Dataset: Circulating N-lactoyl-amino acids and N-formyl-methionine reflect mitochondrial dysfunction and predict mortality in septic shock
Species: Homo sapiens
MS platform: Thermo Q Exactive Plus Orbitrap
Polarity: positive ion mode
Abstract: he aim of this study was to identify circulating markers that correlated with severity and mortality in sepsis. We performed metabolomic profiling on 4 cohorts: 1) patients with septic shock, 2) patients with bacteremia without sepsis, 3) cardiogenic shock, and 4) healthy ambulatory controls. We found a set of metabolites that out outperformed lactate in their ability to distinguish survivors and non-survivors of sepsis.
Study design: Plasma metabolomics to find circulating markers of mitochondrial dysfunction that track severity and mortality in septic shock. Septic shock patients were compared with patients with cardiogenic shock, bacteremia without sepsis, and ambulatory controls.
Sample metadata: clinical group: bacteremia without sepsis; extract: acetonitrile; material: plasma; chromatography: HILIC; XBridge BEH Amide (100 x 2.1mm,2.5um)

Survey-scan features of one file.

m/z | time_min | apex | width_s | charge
302.070 | 6.10 | 3.1e6 | 6 | -
159.076 | 6.10 | 2.2e6 | 6 | -
160.133 | 6.14 | 1.8e7 | 6 | 1
187.999 | 6.14 | 1.2e7 | 36 | -
264.118 | 6.14 | 4.3e6 | 5 | 1
144.985 | 6.14 | 4.2e6 | 16 | -
182.115 | 6.14 | 3.7e6 | 6 | 1
591.951 | 6.14 | 3.4e6 | 18 | -
468.946 | 6.14 | 2.3e6 | 22 | -
521.928 | 6.14 | 1.6e6 | 20 | -
292.959 | 6.16 | 6.2e7 | 34 | -
226.988 | 6.16 | 6.1e7 | 36 | -
374.962 | 6.16 | 3.4e7 | 34 | -
105.996 | 6.16 | 9.0e6 | 29 | -
497.967 | 6.16 | 6.0e6 | 10 | -
268.984 | 6.16 | 3.8e6 | 36 | -
516.987 | 6.16 | 3.8e6 | 11 | 1
539.972 | 6.16 | 3.7e6 | 11 | -
726.936 | 6.16 | 3.5e6 | 23 | -
550.949 | 6.16 | 3.2e6 | 20 | -
104.989 | 6.16 | 2.7e6 | 14 | -
621.975 | 6.16 | 2.7e6 | 10 | -
714.955 | 6.16 | 2.5e6 | 10 | -
472.997 | 6.16 | 2.3e6 | 34 | -
390.994 | 6.16 | 2.0e6 | 34 | -
890.942 | 6.16 | 2.0e6 | 20 | -
755.957 | 6.16 | 1.9e6 | 21 | -
685.934 | 6.16 | 1.8e6 | 10 | -
609.493 | 6.16 | 1.7e6 | 10 | -
837.960 | 6.16 | 1.6e6 | 9 | 1
187.005 | 6.16 | 1.6e6 | 10 | -
673.954 | 6.18 | 3.0e6 | 10 | -
948.984 | 6.18 | 2.9e6 | 9 | -
772.997 | 6.18 | 2.2e6 | 8 | 1
844.023 | 6.18 | 2.0e6 | 9 | -
796.959 | 6.18 | 1.9e6 | 10 | -
104.995 | 6.22 | 4.0e6 | 13 | -
527.490 | 6.22 | 2.3e6 | 10 | -
720.015 | 6.22 | 1.6e6 | 8 | -
538.969 | 6.24 | 3.0e7 | 11 | -
456.965 | 6.24 | 2.6e7 | 34 | 1
620.972 | 6.24 | 2.1e7 | 10 | -
702.975 | 6.24 | 1.5e7 | 10 | 1
784.978 | 6.24 | 9.8e6 | 10 | 1
526.988 | 6.24 | 9.7e6 | 10 | -
567.989 | 6.24 | 8.7e6 | 9 | 1
843.020 | 6.24 | 8.1e6 | 9 | -
866.981 | 6.24 | 6.1e6 | 9 | 1
608.991 | 6.24 | 5.8e6 | 9 | -
579.970 | 6.24 | 5.7e6 | 10 | 2
649.992 | 6.24 | 4.9e6 | 9 | -
661.973 | 6.24 | 4.4e6 | 9 | -
925.023 | 6.24 | 4.3e6 | 9 | 1
690.994 | 6.24 | 4.1e6 | 9 | -
808.939 | 6.24 | 3.5e6 | 22 | -
435.009 | 6.24 | 3.1e6 | 10 | -
269.014 | 6.24 | 3.0e6 | 10 | -
293.963 | 6.24 | 3.0e6 | 34 | -
743.976 | 6.24 | 2.9e6 | 9 | -
731.995 | 6.24 | 2.8e6 | 9 | -
632.952 | 6.24 | 2.8e6 | 23 | -
485.986 | 6.24 | 2.8e6 | 10 | 1
762.020 | 6.24 | 2.6e6 | 9 | -
568.491 | 6.24 | 2.4e6 | 9 | 2
825.979 | 6.24 | 2.4e6 | 9 | -
539.470 | 6.24 | 1.7e6 | 21 | -
878.961 | 6.24 | 1.6e6 | 10 | -
498.469 | 6.24 | 1.6e6 | 10 | -
332.952 | 6.25 | 6.7e6 | 30 | -
644.933 | 6.25 | 5.2e6 | 22 | 1
480.927 | 6.25 | 4.8e6 | 22 | 1
562.930 | 6.25 | 4.5e6 | 22 | -
496.958 | 6.25 | 3.1e6 | 30 | -
375.966 | 6.25 | 3.1e6 | 34 | -
104.989 | 6.25 | 2.7e6 | 7 | -
414.955 | 6.25 | 2.6e6 | 29 | -
376.942 | 6.25 | 2.2e6 | 31 | -
622.951 | 6.25 | 2.1e6 | 23 | -
540.948 | 6.25 | 2.1e6 | 30 | 1
578.961 | 6.25 | 2.1e6 | 22 | -
458.945 | 6.25 | 2.0e6 | 28 | -
128.954 | 6.27 | 1.6e8 | 37 | 1
250.949 | 6.27 | 1.5e7 | 24 | 1
316.921 | 6.27 | 4.8e6 | 22 | -
398.924 | 6.27 | 4.1e6 | 24 | 1
210.957 | 6.27 | 3.9e6 | 24 | -
178.059 | 6.29 | 1.1e7 | 3 | -
203.053 | 6.29 | 8.8e6 | 7 | 1
160.133 | 6.29 | 6.6e6 | 6 | 1
234.918 | 6.29 | 5.2e6 | 5 | -
192.074 | 6.29 | 4.0e6 | 3 | -
168.946 | 6.29 | 3.7e6 | 5 | -
274.910 | 6.29 | 2.3e6 | 5 | -
198.085 | 6.31 | 6.5e6 | 8 | 1
169.058 | 6.31 | 4.1e6 | 8 | 1
381.079 | 6.31 | 2.5e6 | 7 | 1
241.129 | 6.31 | 2.2e6 | 5 | 1
421.005 | 6.31 | 2.1e6 | 6 | 1
315.068 | 6.33 | 1.2e8 | 6 | 1
170.092 | 6.33 | 7.1e7 | 14 | 1
337.049 | 6.33 | 5.8e7 | 6 | 1
365.105 | 6.33 | 4.5e7 | 6 | 1
359.031 | 6.33 | 2.3e7 | 6 | 1
381.013 | 6.33 | 7.1e6 | 6 | 1
147.076 | 6.33 | 6.0e6 | 5 | -
629.127 | 6.33 | 3.8e6 | 3 | 1
651.109 | 6.33 | 3.5e6 | 3 | 1
293.098 | 6.33 | 2.7e6 | 6 | 1
673.091 | 6.33 | 2.2e6 | 3 | 1
176.103 | 6.35 | 4.5e6 | 7 | 1
159.076 | 6.35 | 2.6e6 | 7 | 1
156.077 | 6.37 | 3.2e7 | 14 | 1
377.146 | 6.37 | 6.9e6 | 5 | -
110.071 | 6.37 | 4.9e6 | 14 | 1
315.080 | 6.53 | 1.5e7 | 6 | 1
276.119 | 6.53 | 1.1e7 | 5 | 1
147.077 | 6.53 | 9.2e6 | 10 | 1
130.050 | 6.53 | 6.2e6 | 10 | 1
164.921 | 6.53 | 2.7e6 | 10 | -
235.093 | 6.55 | 1.1e7 | 6 | 1
142.939 | 6.55 | 7.2e6 | 6 | -
262.888 | 6.55 | 3.4e6 | 6 | -
118.086 | 6.55 | 1.7e6 | 22 | -
293.098 | 6.57 | 1.6e8 | 5 | 1
121.069 | 6.57 | 3.9e6 | 6 | -
249.108 | 6.57 | 3.8e6 | 6 | 1
160.060 | 6.57 | 2.9e6 | 5 | -
212.103 | 6.57 | 1.6e6 | 6 | 1
241.130 | 6.59 | 4.3e7 | 7 | 1
229.118 | 6.59 | 2.7e6 | 7 | 1
227.114 | 6.61 | 1.9e6 | 7 | 1
170.092 | 6.63 | 2.9e7 | 7 | -
156.077 | 6.63 | 2.3e7 | 5 | 1
110.071 | 6.63 | 3.4e6 | 5 | 1
203.139 | 6.67 | 1.7e6 | 6 | -
315.080 | 6.69 | 2.7e8 | 15 | 1
189.087 | 6.71 | 1.5e7 | 6 | 1
235.092 | 6.71 | 1.1e7 | 7 | 1
247.092 | 6.71 | 1.1e7 | 6 | 1
187.071 | 6.71 | 3.0e6 | 6 | 1
346.009 | 6.71 | 1.8e6 | 21 | 1
131.082 | 6.71 | 1.7e6 | 5 | -
351.150 | 6.71 | 1.6e6 | 3 | -
293.098 | 6.73 | 1.3e9 | 7 | 1
331.045 | 6.73 | 3.1e8 | 6 | 1
661.082 | 6.73 | 3.3e7 | 6 | 1
623.135 | 6.73 | 2.4e7 | 5 | 1
160.060 | 6.73 | 2.4e7 | 6 | 1
372.071 | 6.73 | 2.3e7 | 6 | 1
496.063 | 6.73 | 1.1e7 | 6 | 2
132.066 | 6.73 | 9.2e6 | 6 | 1
391.066 | 6.73 | 6.5e6 | 6 | 1
335.038 | 6.73 | 6.4e6 | 6 | 1
102.055 | 6.73 | 2.6e6 | 6 | 1
353.027 | 6.75 | 7.0e6 | 8 | 1
186.539 | 6.75 | 2.2e6 | 6 | 2
315.061 | 6.81 | 1.8e6 | 15 | -
156.077 | 6.90 | 6.5e6 | 9 | -
130.050 | 6.90 | 2.2e6 | 11 | 1
337.172 | 6.92 | 7.6e6 | 6 | 1
343.192 | 6.92 | 3.8e6 | 6 | 1
170.092 | 6.98 | 1.3e7 | 38 | 1
295.150 | 6.98 | 4.8e6 | 7 | 1
147.077 | 6.98 | 3.5e6 | 39 | 1
301.170 | 6.98 | 2.4e6 | 7 | 1
130.050 | 6.98 | 2.3e6 | 32 | -
110.071 | 7.04 | 1.8e6 | 34 | 1
156.077 | 7.06 | 1.2e7 | 27 | 1
309.166 | 7.06 | 3.2e6 | 7 | 1
315.186 | 7.06 | 1.7e6 | 6 | 1
241.031 | 7.09 | 9.7e6 | 15 | 1
263.013 | 7.09 | 2.5e6 | 16 | 1
118.086 | 7.15 | 1.7e6 | 75 | -
263.160 | 7.40 | 1.7e6 | 11 | 1
203.151 | 7.59 | 4.1e7 | 11 | 1
170.093 | 7.87 | 4.4e6 | 13 | -
189.135 | 7.95 | 9.7e6 | 11 | 1
205.155 | 8.01 | 4.1e6 | 12 | 1
130.098 | 8.05 | 6.4e6 | 11 | 1
127.098 | 8.05 | 3.6e6 | 7 | 1
197.101 | 8.05 | 3.0e6 | 12 | 1
349.230 | 8.05 | 2.9e6 | 11 | 1
118.086 | 8.05 | 1.6e6 | 12 | -
175.125 | 8.05 | 1.5e6 | 17 | -
84.081 | 8.11 | 3.6e6 | 4 | 1
246.181 | 8.11 | 1.9e6 | 7 | 1
175.119 | 8.13 | 2.4e8 | 19 | 1
116.071 | 8.13 | 1.7e7 | 34 | -
115.087 | 8.13 | 4.1e6 | 35 | -
176.116 | 8.13 | 3.5e6 | 19 | 1
133.097 | 8.15 | 1.8e7 | 34 | 1
127.098 | 8.15 | 1.9e6 | 11 | -
161.129 | 8.17 | 7.5e7 | 10 | 1
147.113 | 8.17 | 4.1e7 | 14 | 1
130.086 | 8.17 | 2.2e7 | 13 | 1
84.081 | 8.17 | 6.7e6 | 6 | 1
148.116 | 8.17 | 2.6e6 | 14 | 1
191.139 | 8.17 | 2.3e6 | 13 | 1
189.160 | 8.19 | 3.6e7 | 11 | 1
84.081 | 8.25 | 5.3e6 | 6 | -
169.095 | 8.25 | 2.8e6 | 17 | -
118.086 | 8.27 | 1.7e6 | 9 | -
118.086 | 8.44 | 1.6e6 | 111 | -
175.144 | 8.48 | 9.9e6 | 4 | -
175.144 | 8.56 | 5.5e7 | 8 | 1
161.129 | 8.69 | 2.0e6 | 15 | -
170.093 | 8.77 | 2.2e6 | 85 | -
156.077 | 8.83 | 2.3e6 | 36 | -
346.009 | 9.04 | 3.1e6 | 66 | -
315.080 | 9.32 | 1.0e7 | 75 | 1
156.077 | 9.32 | 1.9e6 | 31 | -
156.077 | 9.98 | 1.5e6 | 100 | -
239.001 | 14.14 | 1.5e6 | 81 | -
122.081 | 14.27 | 1.9e6 | 139 | 1
276.196 | 14.27 | 1.6e6 | 5 | 1
256.300 | 14.72 | 3.7e6 | 10 | 1
130.159 | 15.09 | 2.8e6 | 7 | 1
